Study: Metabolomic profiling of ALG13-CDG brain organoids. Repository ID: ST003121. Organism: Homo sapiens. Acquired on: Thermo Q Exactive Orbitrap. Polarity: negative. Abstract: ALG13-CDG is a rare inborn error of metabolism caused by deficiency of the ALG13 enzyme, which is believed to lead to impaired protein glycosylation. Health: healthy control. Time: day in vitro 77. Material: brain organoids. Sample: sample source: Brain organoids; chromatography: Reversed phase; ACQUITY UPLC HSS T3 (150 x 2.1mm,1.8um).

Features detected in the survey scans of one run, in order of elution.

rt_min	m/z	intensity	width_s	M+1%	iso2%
1.55	282.119	6.3e5	3	-	-
1.56	310.125	1.5e7	2	11	-
1.56	79.957	3.8e6	2	-	-
1.56	74.025	2.0e6	2	-	-
1.56	494.194	1.9e6	3	-	-
1.56	362.105	1.3e6	3	-	-
1.56	79.956	1.2e6	2	-	-
1.56	477.176	1.2e6	3	-	-
1.56	401.129	1.0e6	3	-	-
1.57	497.172	3.8e6	2	-	-
1.57	579.208	3.5e6	3	22	-
1.57	424.198	2.3e6	12	-	-
1.57	737.327	1.8e6	2	-	-
1.57	499.230	1.6e6	2	-	-
1.57	513.146	1.0e6	3	-	-
1.57	122.976	9.5e5	2	-	-
1.57	452.147	8.5e5	2	-	-
1.57	548.224	7.4e5	2	-	-
1.58	606.260	1.2e7	3	21	8
1.58	130.062	6.5e6	3	5	-
1.58	368.160	3.6e6	3	16	6
1.58	415.138	9.1e5	9	-	-
1.58	975.421	8.0e5	2	-	-
1.58	251.071	6.6e5	9	-	-
1.58	77.076	6.0e5	11	-	-
1.58	79.957	1.6e7	3	-	-
1.58	238.089	8.1e6	11	-	-
1.58	122.976	3.4e6	4	-	-
1.58	235.076	3.4e6	7	-	-
1.58	844.355	3.2e6	10	38	12
1.58	236.597	9.0e5	6	-	-
1.58	237.589	8.2e5	3	-	-
1.58	93.972	6.0e5	3	-	-
1.58	240.084	5.6e5	10	-	-
1.59	713.288	1.4e7	11	28	12
1.59	238.091	8.0e6	11	-	-
1.59	951.382	5.2e6	10	44	20
1.59	253.086	1.1e6	7	-	-
1.59	473.174	9.5e5	6	32	61
1.59	81.430	5.8e5	3	-	-
1.59	236.031	5.6e5	5	-	-
1.59	479.182	5.5e5	10	-	-
1.60	140.986	7.7e5	7	-	-
1.60	267.065	5.8e5	6	-	-
1.61	114.056	1.2e7	6	5	-
1.61	87.045	4.0e6	5	-	-
1.61	151.061	1.5e6	2	-	-
1.62	79.957	1.2e7	11	-	-
1.62	458.181	3.5e6	5	18	-
1.62	115.921	1.7e6	6	-	-
1.62	417.169	1.5e6	8	-	-
1.62	237.129	1.1e6	11	-	-
1.62	549.197	1.0e6	4	-	-
1.62	294.119	1.0e6	5	-	-
1.62	237.057	5.4e5	9	-	-
1.63	122.976	2.4e6	4	-	-
1.63	71.014	1.5e6	3	-	-
1.63	420.162	8.0e5	13	-	-
1.65	383.160	1.1e7	10	-	-
1.65	89.025	6.5e6	3	-	-
1.65	101.024	3.3e6	6	-	-
1.65	104.035	2.7e6	5	-	-
1.65	127.051	2.2e6	2	7	-
1.65	79.956	2.1e6	3	-	-
1.65	215.033	1.4e6	10	-	-
1.65	471.177	9.7e5	4	-	-
1.65	73.030	6.9e5	86	-	-
1.65	417.174	6.5e5	10	-	-
1.65	477.116	5.9e5	5	-	-
1.65	385.155	5.5e5	10	-	-
1.66	212.075	1.2e7	17	-	-
1.66	113.024	5.8e6	5	-	-
1.66	268.103	4.8e6	7	11	-
1.66	71.014	1.8e6	6	-	-
1.67	284.098	1.8e6	7	-	-
1.67	254.088	1.5e6	6	-	-
1.67	87.009	1.0e6	3	-	-
1.67	681.239	9.2e5	3	-	-
1.68	325.124	8.3e6	7	12	2
1.68	417.143	1.6e6	11	-	-
1.68	237.103	1.1e6	10	-	-
1.68	655.253	6.7e5	10	25	-
1.68	100.934	6.2e5	5	-	-
1.68	237.073	5.4e5	10	-	-
1.69	237.098	3.6e6	9	-	-
1.69	384.163	1.6e6	11	-	-
1.69	108.013	9.7e5	8	-	-
1.69	288.075	9.3e5	7	-	-
1.70	88.040	1.1e7	3	-	-
1.70	298.114	6.4e6	7	14	-
1.70	101.024	3.6e6	6	8	-
1.70	359.118	1.9e6	6	-	-
1.70	87.009	9.8e5	8	-	-
1.70	770.204	6.3e5	14	43	-
1.70	79.958	6.2e5	6	-	-
1.71	130.062	2.7e6	6	-	-
1.71	130.944	2.3e6	3	-	-
1.71	237.081	1.5e6	13	-	-
1.71	362.105	1.3e6	7	12	-
1.71	151.061	1.1e6	10	-	-
1.71	475.176	9.1e5	4	-	-
1.71	237.055	7.1e5	13	-	-
1.72	221.066	7.5e5	14	-	-
1.73	119.035	7.0e6	7	-	-
1.73	114.056	6.1e6	5	-	-
1.73	158.939	1.1e6	3	-	-
1.73	85.030	6.6e5	6	-	-
1.74	181.072	5.8e6	4	-	-
1.74	196.073	4.0e6	8	8	-
1.74	237.100	1.5e6	11	-	-
1.74	131.944	5.4e5	7	-	-
1.75	115.921	1.1e7	7	-	-
1.75	296.134	7.4e6	6	12	2
1.75	130.944	4.3e6	3	-	-
1.75	89.024	4.1e6	4	-	-
1.75	100.934	2.2e6	6	-	-
1.75	434.171	2.2e6	8	-	-
1.75	122.025	1.4e6	9	-	-
1.75	99.009	5.5e5	70	-	-
1.76	497.172	4.3e6	16	19	-
1.76	130.944	4.0e6	7	-	-
1.76	132.923	1.5e6	7	-	-
1.76	116.921	1.3e6	7	-	-
1.76	99.926	9.3e5	11	-	-
1.76	113.926	6.0e5	6	-	-
1.77	234.976	4.6e6	4	-	-
1.77	735.269	9.8e5	14	27	-
1.77	117.075	5.1e6	12	3	-
1.77	337.016	3.1e6	10	5	4
1.77	513.146	8.7e5	15	-	-
1.79	141.017	8.6e6	6	-	-
1.79	119.035	5.3e6	3	-	-
1.79	319.094	3.4e6	12	11	5
1.79	335.068	1.4e6	14	-	-
1.80	121.030	2.6e6	114	-	-
1.82	234.976	8.8e6	3	-	-
1.82	236.971	3.4e6	5	-	-
1.82	413.053	9.1e5	11	9	47
1.83	119.035	4.7e6	3	-	-
1.83	376.152	1.0e6	10	-	-
1.83	354.029	8.0e5	12	-	-
1.83	414.051	5.9e5	10	-	-
1.84	79.957	2.9e6	5	-	-
1.85	235.974	1.2e7	6	-	-
1.85	212.075	8.9e6	3	-	-
1.85	140.012	6.2e6	3	-	-
1.86	141.017	9.2e6	5	-	-
1.86	378.110	2.3e6	12	-	-
1.86	289.025	6.0e5	13	-	-
1.88	198.075	2.6e6	15	8	-
1.88	158.939	2.1e6	41	-	-
1.88	156.991	1.4e6	39	5	-
1.88	263.993	5.7e5	38	-	-
1.92	212.075	9.8e6	6	-	-
1.93	350.088	9.7e5	13	-	-
1.94	235.974	1.7e7	6	-	-
1.94	234.976	1.4e7	8	-	-
1.94	236.971	5.4e6	8	-	-
1.94	293.031	2.9e6	15	-	-
1.94	291.988	1.5e6	57	-	-
1.94	292.033	1.4e6	14	-	-
1.95	140.012	1.5e7	4	-	-
1.95	141.017	9.1e6	3	-	-
1.95	148.044	7.0e6	4	5	-
1.97	141.017	9.9e6	12	-	-
1.98	320.074	5.5e5	21	-	-
1.99	119.035	3.7e6	5	-	-
1.99	149.047	5.9e5	4	-	-
2.01	116.929	6.7e6	5	-	-
2.03	212.075	1.1e7	4	-	-
2.06	328.106	5.4e5	24	-	-
2.07	78.959	1.5e6	11	-	-
2.08	127.001	6.8e5	46	-	-
2.09	141.017	9.3e6	2	-	-
2.09	116.929	8.5e6	4	-	-
2.09	232.975	1.4e6	57	-	-
2.10	196.073	2.9e6	15	9	-
2.10	230.047	1.4e6	21	-	-
2.10	221.958	1.1e6	40	-	-
2.10	317.976	1.0e6	40	11	-
2.10	256.950	7.7e5	34	-	-
2.11	249.978	3.1e6	60	-	-
2.11	325.003	1.4e6	21	11	-
2.11	255.952	9.1e5	34	-	-
2.11	324.005	7.7e5	21	10	48
2.11	316.978	6.9e5	40	8	16
2.11	303.012	5.8e5	25	-	-
2.11	311.044	5.5e5	19	-	-
2.12	220.960	5.8e5	45	-	-
2.12	271.940	5.7e5	38	-	-
2.13	316.971	9.4e5	35	-	-
2.14	119.035	4.0e6	8	-	-
2.19	116.929	8.7e6	11	-	-
2.19	78.959	1.7e6	6	-	-
2.20	141.017	7.5e6	3	-	-
2.22	141.017	9.1e6	6	-	-
2.22	150.040	9.5e5	22	7	-
2.28	331.109	9.0e5	11	-	-
2.29	207.967	1.0e6	53	-	-
2.30	116.929	9.6e6	5	-	-
